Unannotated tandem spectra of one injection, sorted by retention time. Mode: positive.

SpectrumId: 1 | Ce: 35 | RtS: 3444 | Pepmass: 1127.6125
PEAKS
405.6658	1000
500.9548	491

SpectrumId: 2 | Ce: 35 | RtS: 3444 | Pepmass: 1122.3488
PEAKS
506.9689	42
560.8474	129
668.1014	81
678.3528	36
679.1946	248
746.2656	36
778.0843	142
789.7002	39
790.3641	103
858.9659	47
878.0189	439
879.0521	192
890.0155	312
890.8877	96
914.9540	281
969.8623	153
990.2345	1000
991.2629	739
1087.0933	296

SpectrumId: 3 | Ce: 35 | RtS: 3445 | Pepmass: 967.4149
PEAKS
627.8074	272
698.7153	223
753.1487	228
827.8317	1000
897.6835	537
937.7858	817
947.1712	608
949.2397	403
950.5761	285

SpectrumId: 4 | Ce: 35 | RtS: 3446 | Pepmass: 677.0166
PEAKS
353.1917	409
387.3140	380
448.3914	320
457.0824	165
470.5544	173
489.2213	351
556.6486	508
577.0309	475
588.8835	93
594.3640	165
631.1645	229
639.9567	136
642.1635	329
649.1486	233
659.0680	108
660.0799	1000

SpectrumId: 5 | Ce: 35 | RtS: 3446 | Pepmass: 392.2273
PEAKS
149.0301	1000
150.0955	369
167.0141	283
167.8754	159
168.9132	51
187.2112	64
188.0276	57
210.9946	71
228.9023	72
244.9351	156
261.1918	560
278.9980	466
280.0266	373
302.2251	125
323.1060	63
334.1656	62
341.2952	67
346.2319	192
351.1877	74
357.2407	412
373.8957	418
375.4415	147

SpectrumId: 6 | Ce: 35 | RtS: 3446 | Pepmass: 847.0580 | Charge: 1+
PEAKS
584.0274	297
590.2845	1000
640.6655	90
711.1384	123
792.2039	272
829.9457	422
847.0474	693

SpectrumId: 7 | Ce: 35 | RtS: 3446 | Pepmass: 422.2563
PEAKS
219.2337	794
306.1560	223
332.9797	624
351.2271	366
373.2295	448
381.3527	1000
403.6997	407
405.4008	903

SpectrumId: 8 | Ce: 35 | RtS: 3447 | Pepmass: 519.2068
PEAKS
215.0715	93
267.0364	92
271.9091	206
283.2282	318
300.8469	154
366.1248	1000
387.0907	705
429.1135	238
454.7396	407
482.9610	307
488.3319	143
501.3500	707
501.9648	750

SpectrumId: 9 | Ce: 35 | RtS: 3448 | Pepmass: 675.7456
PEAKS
326.9261	112
415.1894	270
427.4512	112
434.0171	286
445.0907	275
479.4519	185
550.7505	142
563.2745	230
603.9998	440
630.5572	609
639.4371	590
656.0041	102
656.7188	1000
657.9850	359
660.9938	186

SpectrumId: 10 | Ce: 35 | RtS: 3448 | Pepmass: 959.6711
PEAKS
888.5950	1000
899.9431	123
905.1671	516
916.6751	98
936.4763	347

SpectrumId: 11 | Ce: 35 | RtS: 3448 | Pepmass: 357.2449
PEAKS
195.1091	27
240.9866	48
283.3232	24
289.3456	22
292.9157	68
299.0342	38
311.7007	46
316.1267	82
321.2083	76
323.3147	27
339.2641	1000
340.0652	22

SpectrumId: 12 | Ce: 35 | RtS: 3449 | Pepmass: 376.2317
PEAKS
149.1200	50
203.0183	66
225.1854	36
227.2719	55
241.3036	52
250.0540	164
259.0772	64
260.0747	89
263.3177	94
267.1145	179
291.1980	77
305.0946	281
309.0852	152
313.0448	41
322.9858	149
326.7694	395
335.3413	30
339.9833	112
341.2290	1000
347.2702	61
356.3618	89
358.9732	316

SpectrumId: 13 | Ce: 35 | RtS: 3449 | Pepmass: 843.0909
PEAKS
241.9786	451
358.0200	219
374.1927	330
467.9497	246
655.6097	1000
797.1899	689

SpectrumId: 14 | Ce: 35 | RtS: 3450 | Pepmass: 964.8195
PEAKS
457.9292	95
678.1743	250
707.0300	314
877.1373	124
911.4184	478
925.7227	1000
946.6024	676
955.8342	868

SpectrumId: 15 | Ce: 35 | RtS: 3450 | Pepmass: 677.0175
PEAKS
333.0450	115
363.2930	271
423.9533	317
428.2451	77
437.9390	383
497.2651	197
500.7930	222
572.4315	157
576.9395	357
578.6312	275
606.8833	235
618.0984	348
618.9836	69
630.0383	65
631.0018	86
639.3931	242
640.0081	69
641.1651	312
644.2285	503
656.4818	370
659.3032	1000
660.2442	142

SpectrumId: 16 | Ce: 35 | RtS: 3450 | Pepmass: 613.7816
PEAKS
299.2444	260
331.0516	347
356.2101	281
397.0577	1000
478.8974	219
515.5310	200
527.2231	135
533.8849	147
534.9731	320
539.1595	165
553.8564	222
558.6252	317
567.1013	375
568.4258	170
575.1761	192
595.0536	617
596.2165	776

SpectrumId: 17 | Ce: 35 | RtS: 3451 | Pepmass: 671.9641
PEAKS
279.7838	663
417.6510	786
421.2739	1000
428.2908	179
574.0315	161
607.9753	388
625.9343	478
633.4377	239
653.1826	812
654.2904	708
662.6458	654

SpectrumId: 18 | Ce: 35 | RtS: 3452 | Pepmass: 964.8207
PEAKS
412.9609	249
636.4706	969
680.2723	1000
919.0238	132

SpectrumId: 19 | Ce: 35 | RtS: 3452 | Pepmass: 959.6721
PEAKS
498.4354	1000
560.2242	405
634.3118	277
812.1111	198
826.9241	238
847.2178	215
879.2706	162
913.4911	271
940.2326	275

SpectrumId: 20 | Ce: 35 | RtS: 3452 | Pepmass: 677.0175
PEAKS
476.7432	207
540.0517	111
563.9595	121
582.0121	463
629.0681	114
653.9814	1000
657.0693	175
659.2416	325
659.9872	376
673.0258	91

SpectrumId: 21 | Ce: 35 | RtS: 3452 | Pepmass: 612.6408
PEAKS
345.1721	318
355.1400	134
357.0966	648
410.3424	77
441.9476	355
548.0698	236
568.9549	224
574.1258	134
575.7697	219
593.8275	484
595.3604	1000
596.9941	187

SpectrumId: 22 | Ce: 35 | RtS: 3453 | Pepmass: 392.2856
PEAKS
137.1507	148
148.9586	1000
166.9475	288
167.8989	374
184.9806	79
259.1763	142
269.2357	142
278.7302	319
279.9924	308
325.2275	163
328.8042	75
329.6660	58
340.9834	61
343.1797	70
346.0111	80
347.3023	107
350.4270	132
351.2055	119
357.1004	97
374.0617	315
375.3207	70
382.9488	83

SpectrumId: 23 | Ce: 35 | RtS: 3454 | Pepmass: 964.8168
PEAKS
877.1992	285
918.7965	142
946.2288	986
956.6093	1000

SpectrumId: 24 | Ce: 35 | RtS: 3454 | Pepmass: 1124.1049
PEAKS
542.0670	736
624.2621	1000
654.0399	210
891.2303	514
991.1846	450
991.8605	141
1065.4503	336
1069.6385	339
1105.6389	336

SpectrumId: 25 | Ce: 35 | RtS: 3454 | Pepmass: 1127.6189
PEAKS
324.0696	128
775.1926	266
1091.4952	1000
1110.4124	138

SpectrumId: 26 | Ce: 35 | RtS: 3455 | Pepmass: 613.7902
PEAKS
416.1859	1000
472.0380	712
517.1487	484
568.0140	323
573.3301	764
594.8793	408

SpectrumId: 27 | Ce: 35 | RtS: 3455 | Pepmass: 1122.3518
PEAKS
567.2925	26
617.3586	47
665.9001	45
677.8463	41
766.1626	23
767.4875	97
778.0151	161
779.0675	28
780.2576	81
789.9961	67
878.0801	232
878.8832	25
889.9640	166
890.8342	62
969.9348	63
971.1976	23
989.9492	1000
990.9816	207
1100.3981	22
1119.8536	23

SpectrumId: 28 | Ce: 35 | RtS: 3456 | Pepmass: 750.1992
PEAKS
627.8964	222
637.1819	130
651.7473	364
676.3633	619
691.7005	602
693.0486	172
695.9633	73
701.6639	423
731.8179	362
740.8641	1000

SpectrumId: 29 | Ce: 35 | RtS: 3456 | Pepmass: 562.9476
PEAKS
157.8148	229
171.9812	406
392.8809	831
488.9911	1000
516.2568	569
526.9127	145

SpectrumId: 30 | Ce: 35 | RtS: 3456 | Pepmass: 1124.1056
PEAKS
367.2551	78
656.1938	112
960.5544	1000
1115.6145	303

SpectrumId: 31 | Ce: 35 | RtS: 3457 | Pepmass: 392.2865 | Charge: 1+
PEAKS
142.9544	256
149.0543	1000
149.8879	547
155.0514	134
161.1768	211
167.0791	682
232.8750	71
236.1701	243
239.2979	134
276.1047	250
284.7620	424
316.1189	185
338.9235	142
343.1257	472
356.9536	409
361.4146	619
374.1975	255
375.1189	919
378.9864	780

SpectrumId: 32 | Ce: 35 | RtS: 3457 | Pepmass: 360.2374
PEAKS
149.8752	116
183.0696	129
206.8789	114
211.1311	250
215.1430	136
217.9103	120
221.2119	139
236.9839	289
254.8544	152
271.2790	380
274.7878	146
283.1958	214
289.1883	207
303.2336	120
309.2043	163
311.1133	401
318.3210	104
324.9074	890
328.1669	125
341.7138	754
343.3745	1000
351.0724	98

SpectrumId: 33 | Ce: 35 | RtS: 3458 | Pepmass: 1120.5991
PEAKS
878.1276	726
1076.4468	554
1097.4961	1000
1104.9056	658

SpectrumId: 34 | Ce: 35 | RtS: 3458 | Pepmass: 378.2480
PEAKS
107.0927	97
122.9304	138
134.9326	204
136.9214	96
139.0273	144
152.8868	114
178.1360	92
197.2297	96
203.0262	256
209.2689	88
272.8311	144
288.7279	205
291.2399	103
311.3161	119
314.7282	99
329.0620	110
337.1133	199
342.1537	104
342.9302	480
358.9416	116
359.9638	499
360.9795	1000

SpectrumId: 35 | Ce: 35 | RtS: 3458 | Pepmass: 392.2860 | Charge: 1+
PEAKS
114.0364	124
144.9941	99
148.8792	1000
150.1189	453
150.9901	126
166.9631	823
168.0365	106
179.1205	151
197.0448	77
217.1558	75
260.7647	580
261.8060	495
278.8958	429
279.7675	307
296.8837	171
319.1550	111
332.1213	158
341.8325	183
347.7255	126
357.3170	225
374.1521	603
375.1160	266

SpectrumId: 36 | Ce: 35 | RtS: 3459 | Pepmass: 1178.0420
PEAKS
551.4473	446
965.7593	1000
1079.6265	415

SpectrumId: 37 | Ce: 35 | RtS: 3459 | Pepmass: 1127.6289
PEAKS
549.6666	1000
665.6520	360
1072.3630	485

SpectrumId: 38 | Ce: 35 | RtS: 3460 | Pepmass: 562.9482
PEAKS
143.0379	127
213.8708	91
214.8111	309
280.0828	416
489.2625	274
499.0988	218
516.2139	472
521.7469	218
527.1245	570
539.7755	273
545.1197	1000
553.3386	155

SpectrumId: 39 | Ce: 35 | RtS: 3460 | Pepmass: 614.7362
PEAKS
290.0660	158
341.1637	191
342.8281	565
423.3286	281
467.5262	108
475.1595	526
497.4171	183
517.3580	694
532.3881	724
552.7180	680
556.4780	307
571.4457	308
573.5936	166
577.5567	1000
591.7955	398
596.0169	598
596.9237	217

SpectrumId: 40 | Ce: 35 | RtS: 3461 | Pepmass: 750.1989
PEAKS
305.1046	307
468.8094	596
637.8152	87
704.0379	319
708.7556	469
722.6750	563
729.1698	598
731.6949	1000
733.0687	286

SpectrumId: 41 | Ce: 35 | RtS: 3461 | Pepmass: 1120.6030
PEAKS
666.1622	601
878.3041	1000
990.3367	575
1060.9180	303
1081.8901	416
1085.0343	161
1102.3301	379

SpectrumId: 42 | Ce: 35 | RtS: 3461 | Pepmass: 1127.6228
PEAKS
1071.6338	1000
1109.4343	364

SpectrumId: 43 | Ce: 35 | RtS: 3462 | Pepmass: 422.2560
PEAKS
158.8917	144
206.1953	62
212.2677	217
221.2322	274
249.0455	87
263.1024	178
271.0852	160
283.1986	173
299.2682	179
337.3260	154
351.0817	43
359.1312	386
360.7231	362
386.8914	629
390.8924	148
393.9717	271
403.1373	73
404.2943	640
405.2433	1000

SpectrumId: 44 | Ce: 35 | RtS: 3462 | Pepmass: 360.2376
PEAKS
109.1018	149
147.0155	121
155.1014	259
189.1390	161
195.9553	177
204.0698	156
211.1518	184
230.9449	133
245.1179	133
251.2248	122
262.0881	276
271.1318	520
289.2823	836
297.2426	493
300.0666	168
311.1317	448
315.0814	209
324.2777	718
325.1541	592
328.9420	168
330.3768	333
343.3354	1000

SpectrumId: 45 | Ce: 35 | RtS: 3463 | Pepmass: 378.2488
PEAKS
108.9225	60
122.9695	135
135.0821	301
140.9772	229
147.0991	90
169.1253	324
177.0489	70
210.7894	498
217.0081	614
241.0987	70
243.1332	95
277.1783	245
288.7165	873
291.1147	245
328.3620	95
329.0093	489
337.1106	130
341.8892	901
342.9901	1000
347.0750	220
361.2577	875
362.1701	393

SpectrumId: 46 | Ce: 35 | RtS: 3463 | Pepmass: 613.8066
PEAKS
267.1280	480
337.3448	800
567.6749	597
569.1115	675
577.6252	269
595.3116	1000

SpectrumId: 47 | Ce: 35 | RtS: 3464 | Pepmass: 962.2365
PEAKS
810.7435	517
925.5037	379
944.1181	1000
954.0872	351

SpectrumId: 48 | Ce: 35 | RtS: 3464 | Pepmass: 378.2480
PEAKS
127.0427	79
144.8375	121
155.0857	50
186.9446	53
192.9669	100
199.1716	51
216.8004	85
255.2979	66
289.0826	179
291.1450	79
295.3265	122
327.1795	81
329.2409	87
336.7258	171
342.3782	298
343.0668	332
348.1634	52
350.0758	78
358.0793	87
360.2442	300
360.9678	1000
363.2060	55

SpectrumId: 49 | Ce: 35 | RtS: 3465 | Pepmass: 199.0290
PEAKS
68.9860	86
82.9494	423
83.9479	46
85.9218	94
95.0378	149
96.0484	71
96.9564	115
97.9218	79
98.9443	76
100.1247	43
101.0171	44
107.0873	84
110.9405	113
116.0031	37
121.0061	212
128.0526	91
139.1800	101
156.8705	32
157.9732	265
163.0885	129
181.0418	1000
182.0400	36

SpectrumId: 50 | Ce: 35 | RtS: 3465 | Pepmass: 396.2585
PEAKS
121.0049	114
269.7438	158
280.1624	45
308.2449	199
336.0419	368
339.2797	98
347.2429	131
354.2173	64
361.0500	436
378.1846	1000

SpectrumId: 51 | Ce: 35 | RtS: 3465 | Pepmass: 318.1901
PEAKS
97.0317	60
137.0773	63
143.0758	43
155.1913	74
165.1849	51
169.1224	119
179.1459	100
185.0510	56
187.2086	47
191.2074	31
193.0743	43
203.1634	221
205.9051	149
217.9265	59
237.1829	124
241.2442	152
242.7421	182
244.1716	36
282.9645	319
286.8985	61
300.0982	576
300.9323	1000

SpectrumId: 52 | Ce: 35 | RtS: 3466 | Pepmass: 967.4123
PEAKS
567.5714	1000
912.4086	427
931.2017	444
946.8948	373

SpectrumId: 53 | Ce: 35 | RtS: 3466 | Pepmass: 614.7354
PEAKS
292.0857	241
374.9753	100
415.2790	407
428.2036	44
451.2494	156
486.0556	44
495.2219	192
508.2827	74
519.0966	229
521.4487	54
535.2755	84
553.2899	398
554.9273	130
568.3511	403
578.1966	281
595.9179	145
597.2037	1000
601.2778	93
605.3067	266

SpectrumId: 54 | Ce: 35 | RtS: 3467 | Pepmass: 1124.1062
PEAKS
767.1463	1000
992.8317	930
1100.4825	540

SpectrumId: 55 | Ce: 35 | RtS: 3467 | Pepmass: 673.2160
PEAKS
351.2261	1000
508.9585	130
631.4433	521

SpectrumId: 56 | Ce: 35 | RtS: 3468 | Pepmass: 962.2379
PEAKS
509.5782	1000
527.0584	667
813.6329	330
944.8426	740

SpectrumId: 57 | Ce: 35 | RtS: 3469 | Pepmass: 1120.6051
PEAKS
841.5975	1000

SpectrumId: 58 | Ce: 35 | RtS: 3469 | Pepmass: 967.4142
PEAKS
378.6650	742
441.9890	469
849.4473	295
936.4857	1000

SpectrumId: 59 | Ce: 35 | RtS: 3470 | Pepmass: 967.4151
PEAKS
826.2576	863
920.0284	740
922.8286	775
939.0850	517
949.4105	1000

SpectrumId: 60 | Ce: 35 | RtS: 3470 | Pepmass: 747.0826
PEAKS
200.8124	82
486.1165	283
661.0522	100
711.4073	220
732.7115	1000
741.8026	209

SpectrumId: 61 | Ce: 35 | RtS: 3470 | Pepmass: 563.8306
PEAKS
163.1319	62
223.1873	76
244.9952	70
307.1275	24
338.8643	54
389.9005	139
425.5225	58
463.3343	391
471.3113	230
473.9454	408
489.1571	124
496.3535	156
502.4018	184
504.6809	39
517.0439	513
522.1328	289
527.5854	73
545.1838	1000
546.1509	308
553.9194	198

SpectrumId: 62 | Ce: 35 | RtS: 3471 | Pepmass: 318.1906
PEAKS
123.0261	162
127.0034	118
142.9534	59
169.0882	77
179.1118	33
183.1368	188
202.8771	62
215.0367	209
232.0836	66
243.0093	133
265.1451	78
272.1374	114
273.0368	96
282.8846	282
286.8778	128
300.0208	294
300.9090	1000

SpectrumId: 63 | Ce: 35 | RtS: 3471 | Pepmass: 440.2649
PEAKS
169.0369	156
199.1099	82
201.1408	66
202.9797	48
213.0554	23
225.1697	52
277.2296	84
315.1606	62
323.1762	24
368.8213	91
372.4052	143
379.2908	86
382.4509	27
387.3249	132
392.9821	53
394.2350	152
396.0552	22
398.8341	290
404.7391	419
409.2547	68
422.2398	1000
423.3752	299

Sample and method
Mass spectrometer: LTQ-FT (Thermo Fisher Scientific)
Sample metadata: blank or medium control
Study: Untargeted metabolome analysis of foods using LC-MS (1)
